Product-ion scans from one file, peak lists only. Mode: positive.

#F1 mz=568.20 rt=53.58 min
strong (>30%): 568.2000
